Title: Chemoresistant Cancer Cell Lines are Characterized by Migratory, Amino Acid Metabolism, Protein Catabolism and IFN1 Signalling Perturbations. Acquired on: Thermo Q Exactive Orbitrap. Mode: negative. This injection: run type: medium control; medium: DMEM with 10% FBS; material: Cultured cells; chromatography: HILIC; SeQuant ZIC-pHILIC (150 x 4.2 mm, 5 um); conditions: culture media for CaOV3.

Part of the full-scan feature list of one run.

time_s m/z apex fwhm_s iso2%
918 319.8756 4.3e5 8 -
918 498.8176 2.4e6 15 -
918 330.8797 2.0e6 17 -
918 616.7318 1.7e6 15 -
918 421.7723 1.6e6 18 -
918 356.9035 1.6e6 18 -
918 390.8351 1.5e6 18 -
918 383.8093 1.5e6 17 -
918 393.7908 1.4e6 15 -
918 674.6912 1.1e6 10 -
918 500.8153 1.1e6 17 -
918 387.8160 1.0e6 20 -
918 431.8143 8.1e5 14 -
918 391.7941 7.6e5 13 -
918 190.9547 7.4e5 11 -
918 347.8851 7.2e5 9 -
918 429.8073 7.1e5 14 -
918 493.7807 7.0e5 15 -
918 247.9467 6.8e5 6 -
918 664.7376 6.6e5 15 -
918 226.9127 6.3e5 19 -
918 438.7894 6.2e5 16 -
918 117.9675 5.9e5 48 -
918 176.8168 5.9e5 11 -
918 541.7474 5.0e5 6 -
918 140.9391 4.3e5 22 -
918 294.9198 4.2e5 11 -
918 354.7806 3.7e5 25 -
918 202.8948 3.5e5 8 -
918 143.9912 3.4e5 7 -
919 510.7675 2.2e6 19 -
919 445.7744 2.1e6 18 -
919 556.7763 1.8e6 15 -
919 452.8097 1.7e6 17 -
919 308.8501 1.5e6 25 -
919 224.9156 1.4e6 23 -
919 624.7461 1.2e6 12 -
919 500.7235 1.2e6 18 -
919 512.7669 1.1e6 16 -
919 368.7889 9.0e5 15 -
919 416.8590 8.2e5 18 -
919 522.7583 7.9e5 20 -
919 734.6486 7.5e5 11 -
919 377.8343 6.6e5 11 -
919 467.7678 6.5e5 12 -
919 460.7941 6.5e5 18 -
919 198.8988 6.3e5 7 -
919 487.7659 4.9e5 26 -
919 456.7523 4.1e5 5 -
920 388.8378 1.9e6 18 -
920 584.6964 1.7e6 21 -
920 475.7524 1.6e6 18 -
920 154.0119 1.4e6 7 -
920 451.7494 1.4e6 21 -
920 423.7688 1.3e6 20 -
920 211.9704 1.3e6 10 -
920 524.7201 1.2e6 18 -
920 448.7416 1.2e6 17 -
920 417.7936 1.1e6 21 -
920 527.7361 1.1e6 17 -
920 628.6820 1.1e6 20 -
920 442.7667 1.0e6 16 -
920 501.7238 9.7e5 23 -
920 388.8144 9.3e5 18 -
920 509.7081 8.7e5 22 -
920 500.7546 7.4e5 5 -
920 390.7831 6.7e5 20 -
920 542.7274 6.1e5 19 -
920 116.9511 5.9e5 16 -
920 676.6897 5.6e5 4 -
920 132.9255 4.6e5 10 -
920 511.7060 4.3e5 8 -
921 464.7604 2.5e6 20 -
921 131.0459 1.9e6 9 -
921 189.9885 1.7e6 10 -
921 412.7884 1.4e6 17 -
921 495.7476 1.1e6 17 -
921 476.7515 1.1e6 16 -
921 692.6569 1.0e6 22 -
921 488.7692 9.3e5 17 -
921 473.7518 7.7e5 14 -
921 385.8067 6.5e5 7 -
921 194.0043 6.2e5 5 -
921 694.6538 6.1e5 16 -
921 516.7448 5.9e5 10 -
921 408.8102 5.7e5 13 -
921 658.6477 5.7e5 16 -
921 577.7082 5.6e5 9 -
921 191.9855 5.4e5 9 -
921 630.6848 5.4e5 6 -
921 604.7277 5.2e5 5 -
921 339.8104 4.1e5 8 -
922 530.7312 1.8e6 18 -
922 320.8001 1.1e6 34 -
922 389.7844 1.1e6 17 -
922 269.9290 9.0e5 10 -
922 441.7670 8.3e5 23 -
922 519.7507 8.2e5 16 -
922 157.9599 7.9e5 24 -
922 690.6588 7.7e5 17 -
922 525.7270 6.9e5 15 -
922 222.9153 6.9e5 26 -
922 720.6986 6.6e5 15 -
923 505.7306 1.1e6 16 -
923 496.7473 8.5e5 18 -
923 732.6500 8.2e5 18 -
923 547.7288 7.6e5 18 -
923 552.7015 6.6e5 8 -
923 189.0044 6.5e5 8 -
923 470.7457 6.4e5 17 -
923 567.6665 5.0e5 5 -
924 398.7671 1.1e6 25 -
924 418.7620 1.1e6 15 -
924 534.7090 1.0e6 28 -
924 642.6555 8.0e5 20 -
924 449.7414 6.5e5 7 -
924 551.7008 6.4e5 5 -
924 564.7115 6.3e5 24 -
924 622.6692 5.6e5 7 -
924 469.7438 5.2e5 5 -
924 92.9370 4.4e5 13 -
925 536.6918 1.8e6 30 -
925 588.6900 1.5e6 22 -
925 456.7253 1.2e6 17 -
925 636.6380 1.2e6 12 -
925 702.6099 8.0e5 28 -
925 294.8242 7.4e5 41 -
925 370.7868 7.3e5 26 -
925 356.8236 7.2e5 34 -
925 455.7247 7.0e5 16 -
925 563.6894 6.4e5 4 -
925 529.6999 5.1e5 5 -
925 544.7255 4.8e5 13 -
925 498.7216 4.7e5 9 -
925 604.6833 3.9e5 7 -
926 412.7612 2.3e6 30 -
926 446.7438 6.5e5 19 -
926 369.7600 5.5e5 7 -
927 462.7015 1.9e6 12 -
927 423.7401 1.5e6 14 -
927 592.6270 1.4e6 13 -
927 505.6979 7.7e5 16 -
927 507.6991 7.6e5 11 -
928 270.8451 2.5e6 16 -
928 398.8395 2.3e6 19 -
928 542.6221 1.6e6 10 -
928 606.5988 1.6e6 14 -
928 521.6568 1.3e6 10 -
928 274.7916 1.2e6 12 -
928 467.6775 1.2e6 8 -
928 546.6460 8.4e5 11 -
928 429.7152 6.9e5 11 -
928 482.6962 6.3e5 15 -
928 738.4605 6.0e5 5 -
928 146.9828 5.7e5 13 -
928 766.5030 5.6e5 6 -
928 578.6159 5.2e5 8 -
928 252.8453 4.0e5 13 -
928 376.7613 2.8e6 12 -
928 368.7480 2.6e6 8 -
928 457.6966 1.4e6 8 -
928 791.4625 1.1e6 7 -
928 464.6982 1.1e6 10 -
928 438.6962 1.0e6 4 -
928 632.6226 9.5e5 14 -
928 552.6789 9.3e5 7 -
928 422.7134 9.1e5 8 -
928 365.7816 8.7e5 16 -
928 448.6673 8.5e5 6 -
928 554.6766 8.0e5 7 -
928 125.0008 8.0e5 15 -
928 390.7088 6.9e5 6 -
928 557.6316 6.7e5 6 -
928 790.4306 6.5e5 7 -
928 602.5807 6.5e5 8 -
928 677.5083 6.4e5 5 -
928 669.5235 5.7e5 5 -
928 736.4626 5.3e5 6 -
928 707.4844 5.2e5 5 -
928 498.6386 5.0e5 8 -
928 205.8866 3.9e5 5 -
929 530.6728 2.4e6 15 -
929 388.7114 2.4e6 7 -
929 178.9071 2.4e6 17 -
929 796.4185 2.1e6 6 -
929 590.6306 1.9e6 13 -
929 274.8392 1.8e6 16 -
929 794.4202 1.8e6 7 -
929 156.8774 1.5e6 13 -
929 789.4651 1.4e6 6 -
929 618.5483 1.3e6 7 91
929 506.6256 1.3e6 7 -
929 792.4234 1.3e6 7 -
929 517.6498 1.2e6 6 -
929 338.8362 1.2e6 15 -
929 668.5515 1.1e6 9 -
929 440.6775 1.1e6 6 -
929 370.7450 1.1e6 8 -
929 634.6225 1.1e6 8 -
929 496.6572 9.7e5 5 -
